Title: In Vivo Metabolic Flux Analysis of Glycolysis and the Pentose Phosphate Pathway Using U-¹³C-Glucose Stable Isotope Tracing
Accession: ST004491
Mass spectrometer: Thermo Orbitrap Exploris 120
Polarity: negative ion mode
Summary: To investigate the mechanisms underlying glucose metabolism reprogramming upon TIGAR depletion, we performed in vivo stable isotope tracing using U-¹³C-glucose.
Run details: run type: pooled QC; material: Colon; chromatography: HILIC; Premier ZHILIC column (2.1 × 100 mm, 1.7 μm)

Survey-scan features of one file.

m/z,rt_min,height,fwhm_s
96.020,4.64,3.3e5,3
173.093,4.64,3.3e5,5
630.137,4.64,2.9e5,5
197.022,4.64,2.7e5,3
92.259,4.64,2.5e5,2
246.987,4.64,2.4e5,9
256.095,4.64,2.3e5,3
147.019,4.64,2.0e5,2
70.030,4.64,1.9e5,3
645.252,4.64,1.9e5,4
109.016,4.64,1.8e5,4
123.019,4.64,1.8e5,2
203.087,4.65,1.7e6,3
93.021,4.65,1.7e6,2
145.027,4.65,5.2e5,3
161.022,4.65,5.0e5,5
95.025,4.65,4.5e5,3
135.042,4.65,4.5e5,3
133.027,4.65,4.1e5,5
245.114,4.65,4.1e5,5
80.002,4.65,3.8e5,3
118.016,4.65,3.3e5,6
121.016,4.65,3.2e5,5
1027.405,4.65,2.9e5,3
119.024,4.65,2.9e5,4
146.035,4.65,2.7e5,5
430.156,4.65,2.4e5,3
92.013,4.65,2.0e5,5
902.353,4.65,2.0e5,3
250.976,4.65,1.8e5,4
307.067,4.65,1.2e6,3
305.135,4.65,1.1e6,4
201.071,4.65,8.7e5,4
88.040,4.65,6.6e5,5
228.064,4.65,3.1e5,3
117.021,4.65,3.0e5,3
133.014,4.66,8.8e5,6
287.994,4.66,6.2e5,5
72.009,4.66,4.3e5,3
618.241,4.66,3.7e5,2
102.056,4.66,3.5e5,4
433.055,4.66,3.2e5,6
132.050,4.66,2.5e5,4
875.343,4.66,2.5e5,1
196.028,4.67,3.3e5,3
245.075,4.67,3.2e5,3
191.067,4.67,2.6e5,3
272.086,4.68,9.6e5,4
99.009,4.68,5.2e5,6
285.082,4.68,4.2e5,4
293.006,4.68,2.8e5,3
247.034,4.68,2.5e5,3
113.036,4.68,8.6e5,4
187.109,4.68,5.6e5,4
265.995,4.68,4.7e5,3
186.038,4.68,4.2e5,5
371.038,4.68,2.5e5,2
186.026,4.69,2.8e5,5
446.152,4.70,6.7e5,5
71.014,4.70,4.4e5,1
220.974,4.70,2.5e5,7
119.035,4.70,2.4e5,5
83.014,4.71,4.6e5,3
473.162,4.71,1.7e5,5
99.009,4.72,1.3e6,3
194.906,4.72,4.1e5,2
341.109,4.73,3.4e5,8
404.104,4.73,2.9e5,2
377.086,4.74,1.1e6,3
341.030,4.74,8.0e5,2
390.102,4.74,4.2e5,2
526.108,4.74,3.0e5,3
639.187,4.74,1.8e5,2
96.970,4.74,1.2e6,4
408.162,4.74,7.1e5,3
166.975,4.74,5.3e5,3
117.929,4.74,4.5e5,17
163.025,4.74,2.9e5,4
100.040,4.74,2.2e5,4
190.986,4.74,1.8e5,5
327.087,4.75,1.5e6,2
98.061,4.75,1.1e6,3
311.109,4.75,9.8e5,3
78.959,4.75,5.6e5,4
232.094,4.75,4.8e5,3
199.001,4.75,4.2e5,3
105.019,4.75,2.3e5,2
487.000,4.75,2.1e5,3
113.036,4.76,1.5e6,3
265.148,4.76,1.3e6,4
115.004,4.76,1.2e6,7
114.020,4.76,7.7e5,3
417.571,4.76,7.0e5,5
113.024,4.76,6.6e5,3
222.062,4.76,5.1e5,3
203.074,4.76,5.1e5,3
173.093,4.76,4.9e5,3
286.070,4.76,4.4e5,2
339.200,4.76,3.3e5,4
126.003,4.76,3.2e5,3
